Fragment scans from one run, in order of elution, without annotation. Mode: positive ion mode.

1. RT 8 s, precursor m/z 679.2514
#1 243.104, 11
#2 337.104, 492
#3 338.109, 83
#4 339.113, 19
#5 365.003, 11
#6 365.033, 13
#7 365.136, 999
#8 366.138, 205
#9 367.143, 29
#10 485.072, 11

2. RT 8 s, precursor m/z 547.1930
#1 233.078, 141
#2 234.085, 21
#3 337.105, 999
#4 338.107, 220
#5 339.110, 24

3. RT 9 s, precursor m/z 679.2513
#1 163.075, 21
#2 164.079, 15
#3 243.099, 18
#4 337.105, 543
#5 338.108, 105
#6 339.109, 15
#7 365.136, 999
#8 366.140, 222
#9 367.145, 22
#10 391.085, 14

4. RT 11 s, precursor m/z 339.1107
#1 105.033, 343
#2 149.012, 68
#3 163.076, 409
#4 169.018, 50
#5 233.081, 42
#6 337.105, 999
#7 339.113, 43

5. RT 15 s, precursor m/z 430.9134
#1 90.977, 911
#2 104.992, 245
#3 116.992, 143
#4 134.019, 160
#5 135.003, 140
#6 140.068, 334
#7 141.070, 75
#8 158.964, 999
#9 160.034, 982
#10 161.037, 69
#11 162.050, 857
#12 169.096, 85
#13 172.978, 99
#14 195.108, 79
#15 214.005, 130
#16 226.952, 563
#17 240.961, 89
#18 267.043, 135
#19 315.154, 116
#20 323.162, 69
#21 362.140, 80
#22 365.103, 162

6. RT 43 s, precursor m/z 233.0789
#1 85.029, 267
#2 86.097, 382
#3 95.050, 39
#4 105.042, 57
#5 114.092, 142
#6 122.068, 38
#7 128.106, 609
#8 130.981, 36
#9 131.119, 77
#10 145.133, 999
#11 146.138, 108
#12 146.973, 54
#13 148.990, 61
#14 154.071, 45
#15 164.985, 56
#16 166.999, 38
#17 169.133, 55
#18 187.142, 221
#19 205.015, 38
#20 215.020, 55

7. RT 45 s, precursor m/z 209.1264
#1 77.040, 27
#2 95.050, 101
#3 105.034, 999
#4 107.049, 27
#5 120.084, 34
#6 121.067, 43
#7 122.065, 26
#8 148.112, 25
#9 149.060, 478
#10 151.122, 37
#11 181.098, 32
#12 209.126, 105

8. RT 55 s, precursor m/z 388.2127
#1 84.042, 39
#2 144.081, 83
#3 146.060, 220
#4 159.090, 60
#5 170.059, 66
#6 183.111, 41
#7 187.144, 46
#8 188.070, 999
#9 189.075, 193
#10 190.072, 44
#11 199.067, 47
#12 205.051, 37
#13 205.096, 288
#14 206.073, 38
#15 212.130, 46
#16 225.115, 49
#17 226.111, 58
#18 229.155, 39
#19 230.137, 108
#20 231.135, 36
#21 233.079, 40
#22 355.193, 45

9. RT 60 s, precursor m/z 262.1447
#1 84.045, 999
#2 86.097, 819
#3 118.046, 184
#4 121.064, 361
#5 122.069, 68
#6 125.096, 75
#7 127.051, 89
#8 130.051, 305
#9 132.102, 221
#10 142.051, 98
#11 144.061, 90
#12 151.070, 77
#13 152.106, 78
#14 170.116, 213
#15 171.087, 448
#16 180.091, 157
#17 198.113, 434
#18 199.063, 191
#19 217.076, 356
#20 218.078, 77
#21 235.088, 73
#22 244.123, 146

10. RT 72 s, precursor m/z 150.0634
#1 77.040, 224
#2 95.050, 269
#3 96.055, 23
#4 99.002, 18
#5 105.035, 999
#6 106.036, 40
#7 106.049, 46
#8 132.079, 20
#9 150.065, 32

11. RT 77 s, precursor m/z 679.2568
#1 243.101, 13
#2 337.106, 473
#3 338.106, 93
#4 339.109, 23
#5 365.044, 11
#6 365.137, 999
#7 366.141, 204
#8 367.143, 38

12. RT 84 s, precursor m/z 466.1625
#1 112.039, 56
#2 127.087, 121
#3 169.098, 537
#4 170.100, 53
#5 180.991, 86
#6 183.114, 52
#7 201.070, 62
#8 225.110, 124
#9 227.165, 48
#10 240.172, 58
#11 257.197, 179
#12 261.107, 101
#13 322.150, 74
#14 323.155, 101
#15 332.147, 47
#16 338.101, 68
#17 350.227, 58
#18 355.129, 62
#19 406.146, 77
#20 424.152, 113
#21 448.144, 57
#22 466.161, 999

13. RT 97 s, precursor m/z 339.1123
#1 105.034, 482
#2 120.082, 79
#3 121.064, 54
#4 163.076, 333
#5 197.016, 60
#6 215.021, 65
#7 337.106, 999
#8 339.113, 55

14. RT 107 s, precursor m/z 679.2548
#1 337.106, 432
#2 338.110, 107
#3 339.112, 16
#4 365.062, 15
#5 365.138, 999
#6 366.140, 181
#7 367.142, 28

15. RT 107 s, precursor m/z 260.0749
#1 105.035, 40
#2 121.064, 43
#3 130.065, 35
#4 133.010, 138
#5 149.010, 50
#6 161.004, 35
#7 167.026, 36
#8 174.040, 65
#9 242.067, 162
#10 246.080, 95
#11 260.075, 999

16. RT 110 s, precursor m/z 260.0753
#1 105.036, 54
#2 121.066, 46
#3 133.011, 173
#4 149.016, 67
#5 242.063, 151
#6 246.078, 88
#7 260.076, 999

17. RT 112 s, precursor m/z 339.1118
#1 105.034, 218
#2 121.066, 46
#3 131.002, 56
#4 149.013, 57
#5 163.076, 261
#6 167.023, 53
#7 197.014, 41
#8 233.092, 40
#9 337.106, 999
#10 339.113, 46

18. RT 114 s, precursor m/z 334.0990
#1 105.034, 279
#2 106.036, 21
#3 149.060, 999
#4 150.063, 113

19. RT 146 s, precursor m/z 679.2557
#1 141.104, 26
#2 337.107, 563
#3 338.108, 88
#4 339.113, 13
#5 365.006, 15
#6 365.138, 999
#7 366.142, 225
#8 367.142, 49
#9 371.220, 12
#10 397.143, 15
#11 448.261, 12
#12 466.269, 25

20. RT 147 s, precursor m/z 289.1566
#1 93.073, 39
#2 95.050, 34
#3 97.075, 33
#4 103.055, 100
#5 105.043, 69
#6 107.074, 67
#7 110.097, 50
#8 121.066, 617
#9 122.067, 54
#10 123.092, 63
#11 128.107, 108
#12 130.123, 43
#13 134.087, 25
#14 145.052, 26
#15 151.090, 38
#16 169.099, 999
#17 170.103, 52
#18 287.143, 60
#19 289.156, 386

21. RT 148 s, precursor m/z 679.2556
#1 141.102, 12
#2 169.098, 15
#3 185.084, 17
#4 243.101, 14
#5 337.108, 482
#6 338.110, 105
#7 339.114, 21
#8 365.077, 29
#9 365.138, 999
#10 366.142, 230
#11 367.143, 45
#12 466.276, 20

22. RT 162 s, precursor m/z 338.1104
#1 86.096, 192
#2 95.087, 237
#3 105.036, 209
#4 110.076, 176
#5 116.071, 209
#6 132.082, 176
#7 149.058, 176
#8 152.077, 170
#9 154.121, 158
#10 159.018, 172
#11 159.061, 166
#12 162.057, 227
#13 163.078, 172
#14 177.020, 250
#15 195.035, 301
#16 215.026, 158
#17 225.131, 162
#18 241.033, 196
#19 249.124, 162
#20 323.196, 194
#21 338.110, 999

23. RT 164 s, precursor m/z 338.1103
#1 84.046, 291
#2 114.093, 193
#3 121.066, 464
#4 136.076, 393
#5 159.062, 215
#6 177.023, 388
#7 195.035, 466
#8 197.132, 244
#9 205.103, 215
#10 211.114, 325
#11 253.157, 212
#12 285.097, 191
#13 293.186, 191
#14 294.180, 256
#15 338.112, 999

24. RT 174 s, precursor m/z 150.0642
#1 77.039, 238
#2 91.055, 30
#3 95.050, 280
#4 96.053, 19
#5 105.036, 999
#6 106.038, 108

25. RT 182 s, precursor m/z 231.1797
#1 67.057, 12
#2 70.066, 16
#3 71.074, 17
#4 72.083, 25
#5 82.066, 31
#6 84.081, 16
#7 94.066, 20
#8 95.086, 32
#9 96.082, 18
#10 97.089, 12
#11 105.035, 13
#12 110.097, 37
#13 112.113, 22
#14 124.113, 27
#15 128.108, 29
#16 156.176, 78
#17 164.145, 27
#18 166.160, 300
#19 167.165, 39
#20 184.171, 999
#21 185.175, 146
#22 215.026, 12

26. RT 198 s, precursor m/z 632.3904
#1 133.088, 95
#2 155.072, 83
#3 181.050, 80
#4 206.089, 54
#5 213.125, 999
#6 214.124, 125
#7 217.100, 56
#8 245.095, 100
#9 251.082, 72
#10 277.098, 86
#11 305.118, 65
#12 321.130, 100
#13 365.145, 75
#14 569.323, 70
#15 585.283, 959
#16 586.287, 200
#17 587.290, 59
#18 587.329, 123
#19 611.335, 86
#20 629.338, 427
#21 630.343, 211
#22 632.389, 93

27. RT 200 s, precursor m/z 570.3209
#1 116.072, 42
#2 146.066, 31
#3 213.125, 525
#4 214.128, 68
#5 217.103, 42
#6 245.098, 105
#7 249.114, 27
#8 570.323, 999

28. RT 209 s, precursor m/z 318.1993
#1 73.031, 124
#2 89.061, 221
#3 99.045, 53
#4 102.068, 86
#5 105.034, 490
#6 106.038, 354
#7 109.064, 49
#8 121.066, 125
#9 124.081, 37
#10 131.051, 76
#11 133.087, 125
#12 149.060, 999
#13 150.064, 834
#14 151.067, 93
#15 167.036, 61
#16 193.089, 191
#17 227.117, 49
#18 228.123, 51
#19 247.088, 54
#20 252.198, 40
#21 270.209, 40
#22 274.190, 36

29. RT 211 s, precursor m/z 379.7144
#1 87.045, 23
#2 89.061, 41
#3 97.102, 92
#4 99.045, 31
#5 107.086, 29
#6 121.066, 19
#7 125.097, 271
#8 126.101, 45
#9 143.108, 25
#10 149.060, 36
#11 150.068, 108
#12 153.093, 35
#13 161.066, 20
#14 171.103, 232
#15 172.106, 30
#16 189.114, 496
#17 190.117, 73
#18 248.142, 999
#19 249.145, 142
#20 251.085, 28
#21 277.098, 25
#22 357.172, 30

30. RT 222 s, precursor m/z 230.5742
#1 77.040, 68
#2 95.050, 103
#3 96.054, 11
#4 100.993, 16
#5 105.035, 999
#6 106.039, 105
#7 117.003, 20
#8 145.019, 26
#9 149.061, 596
#10 150.065, 76
#11 151.067, 15
#12 160.993, 92
#13 161.997, 12
#14 163.030, 41
#15 179.004, 193
#16 180.006, 21
#17 181.039, 19
#18 184.170, 19
#19 197.014, 354
#20 198.018, 27
#21 215.025, 475
#22 216.029, 46

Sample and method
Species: Homo sapiens
Acquired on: maXis
Preparation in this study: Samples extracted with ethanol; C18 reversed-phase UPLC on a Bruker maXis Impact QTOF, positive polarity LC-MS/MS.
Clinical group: healthy late preterm infant
Method: C18 RP-UPLC maXis Impact positive mode
Material: feces
Accession: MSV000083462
